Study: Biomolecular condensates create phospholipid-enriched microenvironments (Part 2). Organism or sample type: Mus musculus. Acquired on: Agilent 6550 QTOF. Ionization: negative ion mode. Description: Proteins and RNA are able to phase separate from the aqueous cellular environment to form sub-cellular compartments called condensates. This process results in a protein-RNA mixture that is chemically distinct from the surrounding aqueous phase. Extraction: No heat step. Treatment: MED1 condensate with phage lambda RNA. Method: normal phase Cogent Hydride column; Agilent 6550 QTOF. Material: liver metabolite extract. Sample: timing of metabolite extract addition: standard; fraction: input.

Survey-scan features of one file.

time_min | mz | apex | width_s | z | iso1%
2.29 | 356.012 | 1.2e4 | 20 | - | -
2.31 | 303.028 | 4.3e4 | 13 | - | -
2.31 | 182.031 | 3.9e4 | 31 | - | -
2.31 | 425.011 | 1.9e4 | 47 | - | -
2.31 | 379.252 | 1.9e4 | 16 | - | -
2.31 | 330.998 | 1.8e4 | 8 | - | -
2.31 | 255.088 | 1.7e4 | 30 | - | -
2.31 | 370.116 | 1.6e4 | 7 | - | -
2.31 | 284.268 | 1.5e4 | 11 | - | -
2.31 | 508.037 | 1.4e4 | 39 | - | -
2.31 | 303.083 | 1.4e4 | 4 | - | -
2.31 | 443.011 | 1.3e4 | 42 | - | -
2.31 | 339.198 | 1.3e4 | 14 | - | -
2.31 | 562.021 | 1.0e4 | 7 | - | -
2.33 | 401.106 | 3.3e4 | 10 | - | -
2.33 | 121.030 | 1.6e4 | 33 | - | -
2.33 | 270.004 | 1.5e4 | 44 | - | -
2.33 | 471.008 | 1.4e4 | 42 | - | -
2.33 | 216.991 | 1.2e4 | 8 | - | -
2.33 | 462.016 | 1.1e4 | 9 | - | -
2.34 | 114.031 | 2.4e4 | 14 | - | -
2.34 | 300.015 | 1.5e4 | 33 | - | -
2.34 | 218.006 | 1.3e4 | 29 | - | -
2.34 | 128.998 | 1.2e4 | 19 | - | -
2.34 | 160.937 | 1.2e4 | 7 | - | -
2.34 | 370.010 | 1.2e4 | 10 | - | -
2.34 | 62.988 | 1.1e4 | 8 | - | -
2.36 | 184.007 | 2.4e4 | 10 | - | -
2.36 | 193.013 | 2.0e4 | 10 | - | -
2.36 | 363.003 | 1.9e4 | 62 | - | -
2.36 | 135.972 | 1.8e4 | 55 | - | -
2.36 | 313.006 | 1.4e4 | 22 | - | -
2.36 | 197.014 | 1.3e4 | 14 | - | -
2.36 | 236.099 | 1.3e4 | 17 | - | -
2.36 | 368.008 | 1.2e4 | 22 | - | -
2.36 | 426.014 | 1.2e4 | 21 | - | -
2.36 | 510.018 | 1.1e4 | 16 | - | -
2.36 | 759.029 | 9.9e3 | 5 | - | -
2.38 | 209.006 | 2.0e4 | 21 | - | -
2.38 | 228.027 | 1.9e4 | 8 | - | -
2.38 | 406.020 | 1.8e4 | 53 | - | -
2.38 | 355.007 | 1.6e4 | 12 | - | -
2.38 | 424.014 | 1.2e4 | 32 | - | -
2.38 | 543.138 | 1.2e4 | 11 | - | -
2.39 | 207.000 | 1.4e4 | 40 | - | -
2.39 | 196.986 | 1.3e4 | 43 | - | -
2.39 | 143.108 | 1.2e4 | 8 | - | -
2.39 | 484.014 | 1.2e4 | 39 | - | -
2.41 | 590.150 | 2.6e4 | 13 | - | -
2.41 | 338.009 | 1.5e4 | 28 | - | -
2.41 | 97.004 | 1.4e4 | 7 | - | -
2.41 | 266.026 | 1.3e4 | 27 | - | -
2.41 | 284.053 | 1.3e4 | 7 | - | -
2.43 | 317.041 | 4.2e4 | 24 | - | -
2.43 | 252.015 | 3.3e4 | 111 | - | -
2.43 | 255.938 | 2.4e4 | 15 | - | -
2.43 | 146.988 | 2.1e4 | 83 | - | -
2.43 | 331.001 | 1.9e4 | 16 | - | -
2.43 | 510.069 | 1.7e4 | 9 | - | -
2.43 | 469.006 | 1.7e4 | 62 | - | -
2.43 | 138.000 | 1.3e4 | 10 | - | -
2.43 | 439.009 | 1.3e4 | 41 | - | -
2.44 | 124.008 | 4.4e4 | 19 | - | -
2.44 | 346.001 | 4.1e4 | 196 | - | -
2.44 | 218.989 | 2.9e4 | 119 | - | -
2.44 | 154.018 | 2.3e4 | 20 | - | -
2.44 | 373.008 | 2.3e4 | 109 | - | -
2.44 | 548.024 | 2.2e4 | 26 | - | -
2.44 | 435.083 | 1.9e4 | 58 | - | -
2.44 | 204.993 | 1.8e4 | 82 | - | -
2.44 | 371.000 | 1.6e4 | 19 | - | -
2.44 | 543.016 | 1.5e4 | 40 | - | -
2.44 | 415.008 | 1.3e4 | 16 | - | -
2.46 | 341.004 | 4.2e4 | 201 | - | -
2.46 | 319.000 | 1.6e4 | 45 | - | -
2.46 | 474.024 | 1.5e4 | 16 | - | -
2.46 | 390.017 | 1.4e4 | 41 | - | -
2.48 | 288.998 | 1.6e4 | 54 | - | -
2.48 | 325.001 | 1.6e4 | 57 | - | -
2.49 | 311.169 | 2.0e4 | 53 | - | -
2.49 | 285.998 | 1.5e4 | 44 | - | -
2.49 | 192.912 | 1.5e4 | 25 | - | -
2.51 | 192.991 | 3.9e4 | 136 | - | -
2.51 | 473.027 | 3.9e4 | 15 | - | -
2.51 | 108.487 | 2.2e4 | 24 | - | -
2.51 | 289.272 | 1.9e4 | 13 | - | -
2.51 | 302.010 | 1.5e4 | 11 | - | -
2.51 | 472.029 | 1.4e4 | 12 | - | -
2.53 | 196.905 | 2.2e4 | 42 | - | -
2.54 | 387.008 | 1.5e4 | 62 | - | -
2.54 | 337.003 | 1.5e4 | 12 | - | -
2.56 | 39.004 | 4.3e4 | 217 | - | -
2.56 | 250.953 | 4.2e4 | 16 | - | -
2.56 | 242.990 | 2.7e4 | 71 | - | -
2.56 | 258.922 | 2.4e4 | 23 | - | -
2.56 | 94.981 | 2.3e4 | 25 | - | -
2.56 | 268.993 | 2.2e4 | 54 | - | -
2.56 | 238.979 | 2.1e4 | 10 | - | -
2.56 | 185.019 | 1.9e4 | 5 | - | -
2.56 | 491.011 | 1.8e4 | 25 | - | -
2.58 | 330.004 | 1.7e4 | 53 | - | -
2.58 | 551.015 | 1.6e4 | 53 | - | -
2.59 | 313.007 | 1.6e4 | 8 | - | -
2.59 | 447.016 | 1.5e4 | 49 | - | -
2.61 | 386.017 | 1.7e4 | 23 | - | -
2.63 | 131.035 | 2.6e4 | 20 | - | -
2.63 | 228.161 | 1.9e4 | 28 | - | -
2.63 | 659.058 | 1.5e4 | 5 | - | -
2.64 | 333.031 | 2.9e4 | 15 | - | -
2.64 | 331.025 | 2.7e4 | 10 | - | -
2.64 | 379.252 | 2.4e4 | 18 | - | -
2.64 | 503.008 | 2.4e4 | 80 | - | -
2.64 | 178.051 | 2.3e4 | 25 | - | -
2.64 | 272.000 | 2.0e4 | 8 | - | -
2.64 | 202.107 | 2.0e4 | 30 | - | -
2.64 | 182.997 | 2.0e4 | 40 | - | -
2.64 | 96.961 | 1.9e4 | 34 | - | -
2.64 | 118.928 | 1.8e4 | 58 | - | -
2.64 | 215.067 | 1.8e4 | 33 | - | -
2.64 | 265.148 | 1.7e4 | 54 | - | -
2.64 | 236.922 | 1.6e4 | 5 | - | -
2.64 | 401.009 | 1.3e4 | 9 | - | -
2.66 | 219.488 | 3.9e4 | 23 | - | -
2.66 | 503.268 | 3.8e4 | 18 | - | -
2.66 | 235.923 | 3.5e4 | 17 | - | -
2.66 | 114.934 | 3.3e4 | 109 | - | -
2.66 | 171.139 | 2.4e4 | 14 | - | -
2.66 | 334.063 | 2.3e4 | 81 | - | -
2.66 | 351.221 | 2.2e4 | 38 | - | -
2.66 | 157.123 | 2.2e4 | 14 | - | -
2.66 | 352.858 | 2.2e4 | 8 | - | -
2.66 | 241.217 | 2.1e4 | 8 | - | -
2.66 | 213.186 | 2.0e4 | 7 | - | -
2.66 | 143.108 | 2.0e4 | 11 | - | -
2.66 | 255.088 | 1.9e4 | 11 | - | -
2.66 | 143.082 | 1.9e4 | 15 | - | -
2.66 | 407.280 | 1.8e4 | 6 | - | -
2.66 | 430.835 | 1.8e4 | 6 | - | -
2.66 | 129.092 | 1.7e4 | 8 | - | -
2.66 | 325.311 | 1.6e4 | 6 | - | -
2.67 | 151.061 | 4.6e4 | 10 | - | -
2.67 | 227.202 | 2.7e4 | 10 | - | -
2.67 | 325.181 | 2.2e4 | 54 | - | -
2.67 | 199.171 | 2.1e4 | 9 | - | -
2.67 | 159.066 | 2.0e4 | 17 | - | -
2.67 | 269.249 | 2.0e4 | 10 | - | -
2.67 | 307.103 | 1.9e4 | 28 | - | -
2.67 | 185.155 | 1.8e4 | 10 | - | -
2.67 | 297.280 | 1.8e4 | 8 | - | -
2.67 | 355.004 | 1.6e4 | 17 | - | -
2.67 | 405.266 | 1.6e4 | 11 | - | -
2.67 | 247.941 | 1.4e4 | 4 | - | -
2.69 | 127.016 | 3.3e4 | 13 | - | -
2.69 | 332.174 | 3.2e4 | 22 | - | -
2.69 | 463.187 | 2.9e4 | 19 | - | -
2.69 | 88.004 | 2.6e4 | 37 | - | -
2.69 | 123.545 | 2.2e4 | 14 | - | -
2.69 | 132.996 | 2.0e4 | 6 | - | -
2.69 | 394.999 | 1.7e4 | 63 | - | -
2.69 | 352.009 | 1.5e4 | 11 | - | -
2.69 | 219.995 | 1.4e4 | 8 | - | -
2.71 | 132.924 | 4.6e4 | 120 | - | -
2.71 | 158.106 | 3.2e4 | 18 | - | -
2.71 | 190.996 | 1.7e4 | 26 | - | -
2.71 | 339.007 | 1.6e4 | 73 | - | -
2.76 | 234.994 | 2.9e4 | 47 | - | -
2.76 | 167.021 | 1.5e4 | 5 | - | -
2.77 | 165.040 | 2.9e4 | 24 | - | -
2.77 | 481.131 | 2.2e4 | 27 | - | -
2.77 | 330.993 | 1.8e4 | 10 | - | -
2.77 | 241.004 | 1.5e4 | 15 | - | -
2.79 | 113.025 | 2.3e4 | 17 | - | -
2.79 | 333.026 | 1.8e4 | 9 | - | -
2.79 | 541.007 | 1.3e4 | 18 | - | -
2.81 | 238.019 | 2.2e4 | 19 | - | -
2.81 | 419.008 | 1.5e4 | 19 | - | -
2.81 | 375.006 | 1.4e4 | 19 | - | -
2.82 | 71.014 | 3.2e4 | 20 | - | -
2.82 | 645.086 | 1.5e4 | 15 | - | -
2.82 | 499.011 | 1.4e4 | 20 | - | -
2.84 | 437.015 | 2.3e4 | 23 | - | -
2.84 | 272.957 | 1.9e4 | 8 | - | -
2.84 | 675.034 | 1.4e4 | 21 | - | -
2.86 | 387.014 | 1.5e4 | 7 | - | -
2.87 | 189.058 | 4.8e4 | 18 | - | -
2.87 | 238.984 | 2.2e4 | 34 | - | -
2.87 | 236.003 | 1.4e4 | 7 | - | -
2.91 | 358.038 | 2.1e4 | 9 | - | -
2.91 | 505.070 | 1.6e4 | 10 | - | -
2.91 | 505.013 | 1.5e4 | 13 | - | -
2.91 | 152.004 | 1.5e4 | 5 | - | -
2.91 | 319.000 | 1.4e4 | 5 | - | -
2.91 | 573.012 | 1.3e4 | 6 | - | -
2.91 | 371.001 | 1.3e4 | 6 | - | -
2.92 | 564.135 | 2.1e4 | 11 | - | -
2.92 | 356.987 | 2.1e4 | 7 | - | -
2.94 | 475.101 | 1.5e4 | 8 | - | -
2.94 | 265.148 | 1.3e4 | 8 | - | -
2.94 | 513.017 | 1.2e4 | 5 | - | -
2.94 | 689.016 | 1.2e4 | 4 | - | -
